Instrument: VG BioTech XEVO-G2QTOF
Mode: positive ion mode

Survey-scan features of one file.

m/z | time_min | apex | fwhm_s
565.207 | 4.73 | 1.1e3 | 1
662.260 | 4.73 | 9.9e2 | 2
417.156 | 4.73 | 8.7e2 | 3
650.219 | 4.73 | 6.6e2 | 1
539.352 | 4.73 | 6.6e2 | 1
602.251 | 4.73 | 6.3e2 | 1
645.164 | 4.73 | 1.0e3 | 1
664.208 | 4.74 | 1.0e3 | 3
439.202 | 4.74 | 6.9e2 | 1
692.232 | 4.74 | 5.7e2 | 1
458.210 | 4.74 | 1.1e3 | 2
627.169 | 4.74 | 5.3e2 | 4
421.182 | 4.74 | 5.0e2 | 1
566.213 | 4.74 | 4.9e2 | 3
163.037 | 4.74 | 6.1e2 | 1
463.129 | 4.74 | 5.7e2 | 1
609.169 | 4.74 | 5.7e2 | 1
603.244 | 4.74 | 5.3e2 | 2
509.181 | 4.75 | 9.5e2 | 2
692.244 | 4.75 | 5.4e2 | 2
662.237 | 4.75 | 1.2e3 | 1
427.238 | 4.75 | 5.2e2 | 1
706.246 | 4.75 | 4.6e2 | 1
151.110 | 4.75 | 4.4e2 | 2
163.040 | 4.75 | 7.2e2 | 4
631.208 | 4.75 | 5.7e2 | 2
421.187 | 4.75 | 5.2e2 | 2
502.263 | 4.75 | 4.3e2 | 2
602.241 | 4.75 | 1.2e3 | 3
787.308 | 4.75 | 7.4e2 | 1
133.100 | 4.75 | 7.2e2 | 3
604.257 | 4.76 | 9.2e2 | 3
706.233 | 4.76 | 6.3e2 | 3
645.195 | 4.76 | 4.9e2 | 1
417.151 | 4.76 | 5.5e2 | 1
634.237 | 4.76 | 1.2e3 | 1
633.205 | 4.76 | 5.1e2 | 1
690.228 | 4.76 | 4.8e2 | 2
705.231 | 4.76 | 1.2e3 | 2
602.249 | 4.77 | 9.3e2 | 1
495.166 | 4.77 | 5.7e2 | 2
457.204 | 4.78 | 8.7e2 | 1
158.002 | 4.78 | 4.9e2 | 3
705.247 | 4.78 | 7.4e2 | 1
1106.412 | 4.78 | 5.5e2 | 2
652.217 | 4.78 | 1.0e3 | 1
211.122 | 4.78 | 5.8e2 | 1
664.213 | 4.78 | 6.2e2 | 1
602.234 | 4.78 | 5.6e2 | 1
652.222 | 4.79 | 1.2e3 | 2
819.287 | 4.79 | 9.9e2 | 2
761.273 | 4.79 | 7.8e2 | 1
664.257 | 4.79 | 1.1e3 | 1
158.961 | 4.79 | 8.2e2 | 15
1297.449 | 4.79 | 7.7e2 | 2
1297.413 | 4.79 | 1.2e3 | 1
604.264 | 4.79 | 6.4e2 | 2
635.231 | 4.79 | 5.7e2 | 3
1104.415 | 4.80 | 1.1e3 | 1
652.203 | 4.80 | 5.5e2 | 1
1296.442 | 4.80 | 1.1e3 | 1
635.240 | 4.81 | 4.9e2 | 2
457.196 | 4.81 | 4.7e2 | 2
762.254 | 4.81 | 5.6e2 | 3
110.018 | 4.81 | 4.5e2 | 1
693.232 | 4.81 | 7.9e2 | 1
509.175 | 4.81 | 7.3e2 | 0
1105.401 | 4.81 | 4.6e2 | 1
1339.462 | 4.82 | 7.0e2 | 2
604.253 | 4.82 | 5.3e2 | 2
836.284 | 4.82 | 4.7e2 | 3
1351.449 | 4.82 | 4.2e2 | 1
1340.433 | 4.82 | 7.3e2 | 1
576.266 | 4.82 | 6.1e2 | 2
810.350 | 4.82 | 5.3e2 | 1
457.211 | 4.82 | 7.1e2 | 3
693.213 | 4.83 | 6.3e2 | 1
566.214 | 4.83 | 5.5e2 | 3
835.276 | 4.83 | 9.3e2 | 2
510.181 | 4.83 | 5.6e2 | 3
1379.435 | 4.83 | 7.6e2 | 2
181.122 | 4.83 | 4.5e2 | 2
1380.421 | 4.83 | 5.6e2 | 1
835.261 | 4.84 | 4.8e2 | 1
810.340 | 4.84 | 6.3e2 | 1
1380.448 | 4.84 | 5.9e2 | 1
678.231 | 4.84 | 4.4e2 | 1
835.291 | 4.84 | 8.8e2 | 2
634.240 | 4.84 | 5.4e2 | 1
811.340 | 4.84 | 4.7e2 | 2
708.310 | 4.85 | 4.5e2 | 3
673.208 | 4.85 | 8.4e2 | 1
664.258 | 4.85 | 6.8e2 | 1
887.285 | 4.85 | 4.6e2 | 3
562.413 | 4.85 | 6.3e2 | 1
810.347 | 4.86 | 5.5e2 | 1
562.408 | 4.86 | 7.1e2 | 2
519.112 | 4.86 | 5.7e2 | 2
708.284 | 4.86 | 5.8e2 | 2
553.259 | 4.86 | 5.5e2 | 1
835.298 | 4.86 | 4.9e2 | 1
678.239 | 4.86 | 7.6e2 | 1
834.284 | 4.86 | 8.1e2 | 1
501.210 | 4.87 | 6.6e2 | 1
809.325 | 4.87 | 7.4e2 | 2
1339.426 | 4.87 | 6.3e2 | 1
678.252 | 4.87 | 6.0e2 | 2
652.215 | 4.87 | 4.8e2 | 1
761.271 | 4.87 | 4.7e2 | 1
636.319 | 4.87 | 4.5e2 | 1
610.160 | 4.87 | 4.2e2 | 0
565.218 | 4.87 | 4.7e2 | 0
553.244 | 4.87 | 4.4e2 | 3
527.189 | 4.87 | 6.3e2 | 4
1104.424 | 4.87 | 1.4e3 | 1
609.168 | 4.87 | 1.2e3 | 1
527.197 | 4.87 | 6.6e2 | 1
631.199 | 4.88 | 9.1e2 | 3
1105.424 | 4.88 | 9.6e2 | 1
678.236 | 4.88 | 6.5e2 | 1
652.222 | 4.88 | 6.1e2 | 1
1105.407 | 4.88 | 1.1e3 | 2
602.245 | 4.88 | 5.3e2 | 1
1186.537 | 4.88 | 5.5e2 | 0
634.233 | 4.89 | 5.4e2 | 2
511.184 | 4.89 | 4.4e2 | 1
662.237 | 4.89 | 1.1e3 | 1
501.211 | 4.89 | 9.8e2 | 2
158.002 | 4.89 | 5.2e2 | 11
511.195 | 4.89 | 7.4e2 | 3
692.240 | 4.89 | 4.3e2 | 1
1274.376 | 4.89 | 1.3e3 | 2
539.340 | 4.89 | 5.6e2 | 1
1186.551 | 4.90 | 1.0e3 | 1
1295.411 | 4.90 | 4.5e2 | 1
609.164 | 4.90 | 1.3e3 | 2
207.065 | 4.90 | 7.0e2 | 4
521.330 | 4.90 | 5.1e2 | 1
1106.406 | 4.90 | 4.9e2 | 2
577.300 | 4.90 | 4.3e2 | 3
323.257 | 4.90 | 1.2e3 | 1
651.228 | 4.90 | 9.2e2 | 1
655.161 | 4.90 | 8.7e2 | 1
111.020 | 4.90 | 6.2e2 | 4
579.151 | 4.90 | 5.3e2 | 2
1105.437 | 4.90 | 5.3e2 | 1
433.115 | 4.91 | 5.9e2 | 2
1105.416 | 4.91 | 1.2e3 | 2
662.243 | 4.91 | 1.3e3 | 1
305.248 | 4.91 | 1.1e3 | 3
539.348 | 4.91 | 5.1e2 | 3
377.290 | 4.91 | 9.0e2 | 3
549.125 | 4.92 | 8.8e2 | 2
323.258 | 4.92 | 1.3e3 | 2
609.170 | 4.92 | 7.6e2 | 1
483.195 | 4.92 | 6.1e2 | 2
422.190 | 4.92 | 8.5e2 | 2
539.337 | 4.92 | 6.6e2 | 1
403.173 | 4.92 | 6.9e2 | 1
449.112 | 4.93 | 8.6e2 | 2
618.247 | 4.93 | 1.4e3 | 1
441.200 | 4.93 | 5.6e2 | 2
309.241 | 4.93 | 4.4e2 | 1
357.264 | 4.93 | 6.0e2 | 1
321.241 | 4.93 | 1.1e3 | 1
618.226 | 4.93 | 8.1e2 | 1
339.253 | 4.93 | 1.1e3 | 3
495.152 | 4.93 | 1.1e3 | 1
134.104 | 4.93 | 4.5e2 | 2
137.096 | 4.94 | 1.2e3 | 3
323.265 | 4.94 | 5.0e2 | 1
149.132 | 4.94 | 4.5e2 | 2
127.039 | 4.94 | 4.3e2 | 2
495.173 | 4.94 | 1.1e3 | 1
403.172 | 4.94 | 7.2e2 | 1
323.253 | 4.94 | 6.3e2 | 1
519.188 | 4.94 | 5.0e2 | 2
521.332 | 4.94 | 4.3e2 | 1
321.244 | 4.94 | 1.1e3 | 3
503.269 | 4.94 | 5.4e2 | 2
459.207 | 4.94 | 4.3e2 | 1
157.124 | 4.94 | 4.8e2 | 2
498.258 | 4.95 | 7.2e2 | 2
619.250 | 4.95 | 6.8e2 | 0
618.215 | 4.95 | 4.6e2 | 1
555.188 | 4.95 | 5.0e2 | 1
678.269 | 4.95 | 6.3e2 | 1
417.154 | 4.95 | 5.7e2 | 1
157.122 | 4.95 | 4.2e2 | 1
481.226 | 4.96 | 5.2e2 | 1
679.258 | 4.96 | 5.7e2 | 1
339.246 | 4.96 | 5.4e2 | 1
458.205 | 4.96 | 6.9e2 | 0
498.249 | 4.96 | 5.3e2 | 1
631.279 | 4.96 | 7.0e2 | 3
340.191 | 4.96 | 4.6e2 | 2
422.191 | 4.96 | 4.2e2 | 1
314.139 | 4.97 | 6.4e2 | 3
834.265 | 4.97 | 6.6e2 | 1
417.150 | 4.98 | 6.0e2 | 2
449.111 | 4.98 | 7.3e2 | 2
481.221 | 4.98 | 7.1e2 | 2
439.203 | 4.98 | 8.9e2 | 1
439.189 | 4.98 | 8.3e2 | 1
327.287 | 4.98 | 4.6e2 | 2
421.185 | 4.98 | 4.7e2 | 1
626.156 | 4.99 | 1.3e3 | 1
459.219 | 4.99 | 8.1e2 | 2
177.054 | 4.99 | 5.8e2 | 3
491.166 | 4.99 | 7.9e2 | 1
648.227 | 4.99 | 5.8e2 | 1
133.103 | 4.99 | 4.4e2 | 1
565.169 | 5.00 | 4.6e2 | 1
181.123 | 5.00 | 4.5e2 | 1
589.134 | 5.00 | 4.3e2 | 1
411.237 | 5.00 | 4.8e2 | 2
628.174 | 5.00 | 6.6e2 | 3
666.189 | 5.00 | 5.8e2 | 0
546.209 | 5.00 | 1.3e3 | 1
473.287 | 5.00 | 4.9e2 | 1
511.190 | 5.01 | 8.6e2 | 2
1153.361 | 5.01 | 7.6e2 | 2
621.249 | 5.01 | 7.3e2 | 1
449.107 | 5.01 | 6.6e2 | 2
1252.309 | 5.01 | 5.1e2 | 1
439.173 | 5.01 | 4.3e2 | 1
481.186 | 5.02 | 1.2e3 | 3
648.208 | 5.02 | 9.2e2 | 2
589.138 | 5.02 | 9.2e2 | 4
463.174 | 5.02 | 4.2e2 | 5
610.152 | 5.02 | 1.2e3 | 2
511.193 | 5.02 | 9.5e2 | 1
1071.376 | 5.02 | 5.5e2 | 2
181.121 | 5.02 | 4.7e2 | 3
568.214 | 5.02 | 4.5e2 | 2
1153.349 | 5.02 | 8.9e2 | 2
439.190 | 5.02 | 5.4e2 | 1
323.251 | 5.02 | 4.4e2 | 1
1251.297 | 5.03 | 1.0e3 | 1
175.148 | 5.03 | 8.3e2 | 4
1171.355 | 5.03 | 8.2e2 | 4
465.187 | 5.03 | 4.5e2 | 1
492.176 | 5.03 | 6.9e2 | 1
1171.374 | 5.03 | 9.4e2 | 1
163.039 | 5.03 | 7.7e2 | 6
1251.328 | 5.03 | 1.1e3 | 1
219.174 | 5.03 | 6.5e2 | 3
586.234 | 5.03 | 6.2e2 | 1
581.204 | 5.03 | 5.7e2 | 1
1252.325 | 5.03 | 4.7e2 | 2
648.217 | 5.04 | 4.7e2 | 2
159.116 | 5.04 | 4.5e2 | 2
511.192 | 5.04 | 9.5e2 | 1
201.163 | 5.04 | 6.8e2 | 3
416.351 | 5.04 | 5.4e2 | 3
453.268 | 5.04 | 5.2e2 | 1
1170.375 | 5.05 | 1.0e3 | 1
666.189 | 5.05 | 8.5e2 | 5
209.154 | 5.05 | 7.8e2 | 2
449.115 | 5.05 | 5.0e2 | 1
289.250 | 5.05 | 4.4e2 | 2
357.269 | 5.05 | 4.2e2 | 1
511.183 | 5.05 | 1.1e3 | 3
1152.327 | 5.05 | 9.6e2 | 1
1170.342 | 5.05 | 1.3e3 | 1
662.248 | 5.05 | 7.5e2 | 2
492.170 | 5.05 | 6.8e2 | 2
1251.321 | 5.05 | 9.9e2 | 1
359.280 | 5.05 | 6.0e2 | 3
492.179 | 5.05 | 4.4e2 | 2
481.184 | 5.06 | 9.9e2 | 3
307.263 | 5.06 | 9.6e2 | 4
587.254 | 5.06 | 6.6e2 | 3
646.267 | 5.06 | 4.6e2 | 2
357.262 | 5.06 | 7.8e2 | 2
323.254 | 5.06 | 4.2e2 | 1
666.178 | 5.06 | 7.8e2 | 2
648.181 | 5.06 | 7.2e2 | 1
359.274 | 5.06 | 5.6e2 | 1
604.240 | 5.06 | 4.7e2 | 1
610.153 | 5.06 | 9.0e2 | 2
449.108 | 5.06 | 7.4e2 | 3
1153.345 | 5.06 | 5.1e2 | 1
321.242 | 5.06 | 7.9e2 | 4
435.252 | 5.06 | 6.5e2 | 3
1250.291 | 5.06 | 8.0e2 | 1
648.218 | 5.06 | 5.1e2 | 0
1169.397 | 5.06 | 4.5e2 | 1
199.147 | 5.07 | 5.0e2 | 1
471.275 | 5.07 | 4.4e2 | 3
604.258 | 5.07 | 1.2e3 | 3
339.248 | 5.07 | 6.9e2 | 1
321.248 | 5.07 | 7.9e2 | 1
618.275 | 5.07 | 5.6e2 | 1
648.287 | 5.07 | 4.9e2 | 1
1153.367 | 5.07 | 4.4e2 | 2
339.253 | 5.07 | 8.5e2 | 4
1170.363 | 5.07 | 5.6e2 | 1
595.179 | 5.08 | 4.6e2 | 1
706.218 | 5.08 | 4.7e2 | 3
587.242 | 5.08 | 4.3e2 | 1
417.154 | 5.08 | 6.1e2 | 1
627.149 | 5.08 | 5.7e2 | 1
648.282 | 5.08 | 7.2e2 | 2
497.216 | 5.09 | 9.9e2 | 3
725.374 | 5.09 | 1.1e3 | 3
1169.361 | 5.09 | 5.3e2 | 1
485.254 | 5.09 | 1.3e3 | 3
467.245 | 5.09 | 9.5e2 | 3
631.269 | 5.09 | 4.5e2 | 2
249.149 | 5.09 | 6.1e2 | 3
192.146 | 5.09 | 5.8e2 | 2
631.288 | 5.09 | 5.4e2 | 1
648.300 | 5.10 | 6.6e2 | 1
560.267 | 5.10 | 4.8e2 | 2
595.183 | 5.10 | 9.1e2 | 2
449.108 | 5.10 | 7.8e2 | 1
726.378 | 5.11 | 4.3e2 | 2
615.200 | 5.11 | 4.6e2 | 2
475.342 | 5.11 | 4.6e2 | 1
1245.408 | 5.11 | 5.0e2 | 2
361.090 | 5.11 | 8.2e2 | 1
449.115 | 5.11 | 5.3e2 | 1
630.270 | 5.12 | 8.0e2 | 1
1244.383 | 5.12 | 7.0e2 | 1
614.201 | 5.12 | 1.4e3 | 3
1244.415 | 5.12 | 1.1e3 | 1
1260.383 | 5.12 | 5.1e2 | 1
467.234 | 5.12 | 4.6e2 | 1
590.139 | 5.12 | 4.5e2 | 1
1245.382 | 5.12 | 4.4e2 | 0
649.182 | 5.13 | 8.0e2 | 1
511.202 | 5.13 | 5.3e2 | 1
1259.367 | 5.14 | 6.7e2 | 1
590.131 | 5.14 | 5.8e2 | 1
642.197 | 5.14 | 4.7e2 | 1
609.169 | 5.14 | 5.2e2 | 2
475.344 | 5.14 | 4.3e2 | 1
523.355 | 5.14 | 5.7e2 | 2
307.263 | 5.14 | 8.9e2 | 1
463.177 | 5.14 | 6.6e2 | 3
372.187 | 5.14 | 6.6e2 | 1
650.190 | 5.15 | 6.7e2 | 1
663.119 | 5.15 | 6.6e2 | 1
626.263 | 5.15 | 4.4e2 | 2
307.261 | 5.15 | 9.7e2 | 1
663.108 | 5.15 | 5.7e2 | 3
565.211 | 5.15 | 5.2e2 | 1
505.340 | 5.15 | 4.8e2 | 1
343.284 | 5.15 | 8.7e2 | 2
1018.342 | 5.15 | 8.3e2 | 1
590.155 | 5.15 | 6.6e2 | 2
1115.328 | 5.15 | 7.3e2 | 2
685.402 | 5.15 | 7.0e2 | 1
527.199 | 5.16 | 1.0e3 | 1
590.143 | 5.16 | 1.0e3 | 2
642.188 | 5.16 | 9.9e2 | 5
493.174 | 5.16 | 4.9e2 | 1
362.099 | 5.16 | 4.6e2 | 2
564.198 | 5.16 | 1.3e3 | 2
565.193 | 5.17 | 4.3e2 | 1
650.169 | 5.17 | 5.8e2 | 3
527.178 | 5.17 | 4.5e2 | 1
289.251 | 5.17 | 4.4e2 | 2
537.217 | 5.17 | 1.2e3 | 2
523.345 | 5.17 | 5.7e2 | 4
645.267 | 5.17 | 5.9e2 | 1
625.162 | 5.17 | 4.8e2 | 1
111.020 | 5.17 | 4.5e2 | 1
372.181 | 5.18 | 4.4e2 | 2
482.191 | 5.18 | 1.0e3 | 1
1256.355 | 5.18 | 4.9e2 | 1
642.198 | 5.18 | 6.0e2 | 1
158.962 | 5.18 | 4.4e2 | 4
649.180 | 5.19 | 7.6e2 | 1
201.164 | 5.19 | 4.3e2 | 1
511.172 | 5.19 | 4.8e2 | 1
648.159 | 5.19 | 6.6e2 | 2
589.140 | 5.19 | 1.4e3 | 1
564.189 | 5.19 | 6.4e2 | 1
708.235 | 5.20 | 5.0e2 | 2
361.089 | 5.20 | 8.3e2 | 2
439.286 | 5.20 | 7.8e2 | 4
648.268 | 5.22 | 5.3e2 | 4
625.160 | 5.23 | 4.3e2 | 3
645.267 | 5.23 | 6.5e2 | 2
598.202 | 5.23 | 4.3e2 | 1
491.166 | 5.23 | 1.4e3 | 1
1117.329 | 5.23 | 7.0e2 | 1
1017.343 | 5.23 | 6.6e2 | 2
724.355 | 5.23 | 9.8e2 | 1
530.217 | 5.23 | 5.4e2 | 1
632.225 | 5.24 | 8.1e2 | 1
881.294 | 5.24 | 4.3e2 | 1
1117.346 | 5.24 | 7.3e2 | 3
467.177 | 5.24 | 5.9e2 | 1
475.165 | 5.24 | 5.5e2 | 2
301.220 | 5.24 | 5.2e2 | 1
627.177 | 5.24 | 5.1e2 | 2
449.196 | 5.24 | 5.1e2 | 2
